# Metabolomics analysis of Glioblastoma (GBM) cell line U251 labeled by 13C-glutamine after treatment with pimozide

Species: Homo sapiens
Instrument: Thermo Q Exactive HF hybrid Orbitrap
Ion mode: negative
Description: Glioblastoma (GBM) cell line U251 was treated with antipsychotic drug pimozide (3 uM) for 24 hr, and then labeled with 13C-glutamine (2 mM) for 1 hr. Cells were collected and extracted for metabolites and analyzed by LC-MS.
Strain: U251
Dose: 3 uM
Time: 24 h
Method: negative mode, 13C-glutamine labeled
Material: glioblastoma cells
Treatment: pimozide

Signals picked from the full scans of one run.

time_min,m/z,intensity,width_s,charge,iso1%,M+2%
1.64,530.172,3.7e5,1,1,27,-
1.64,373.039,2.2e5,1,-,-,-
1.64,595.057,2.1e5,1,-,-,-
1.64,104.035,1.1e6,2,-,-,-
1.64,182.023,7.9e5,2,1,5,34
1.64,219.978,3.1e5,1,-,-,-
1.64,379.078,3.1e5,1,-,-,-
1.64,84.045,2.6e5,2,-,-,-
1.65,359.053,3.6e5,1,1,14,-
1.65,381.073,2.3e5,1,-,-,-
1.65,319.066,2.3e5,1,-,-,-
1.65,260.038,7.2e5,2,-,-,-
1.65,247.976,1.4e6,1,-,-,-
1.65,68.996,9.8e5,2,-,-,-
1.65,207.989,8.6e5,1,-,-,-
1.65,172.013,6.7e5,1,-,-,-
1.65,269.958,6.2e5,1,-,-,-
1.65,249.973,5.2e5,1,-,-,-
1.65,229.971,4.3e5,1,-,-,-
1.65,258.005,4.2e5,1,-,-,-
1.65,202.973,3.1e5,1,-,-,-
1.65,209.986,2.9e5,1,-,-,-
1.65,166.996,2.6e5,1,-,-,-
1.65,271.955,2.2e5,1,-,-,-
1.65,224.955,2.2e5,1,-,-,-
1.65,279.987,2.1e5,1,-,-,-
1.65,184.059,1.2e6,1,-,-,-
1.65,226.083,1.2e6,1,-,-,-
1.65,212.000,6.8e5,1,1,13,-
1.65,202.035,3.2e5,2,-,-,-
1.65,376.100,2.6e5,1,-,-,-
1.65,339.087,2.6e5,1,-,-,-
1.65,169.999,2.2e5,1,-,-,-
1.65,363.037,1.8e5,1,-,-,-
1.66,163.025,1.0e6,1,-,-,-
1.66,243.098,5.3e5,1,-,-,-
1.66,203.104,5.1e5,1,-,-,-
1.66,227.103,5.0e5,1,-,-,-
1.66,249.992,3.6e5,1,-,-,-
1.66,297.070,2.8e5,1,-,-,-
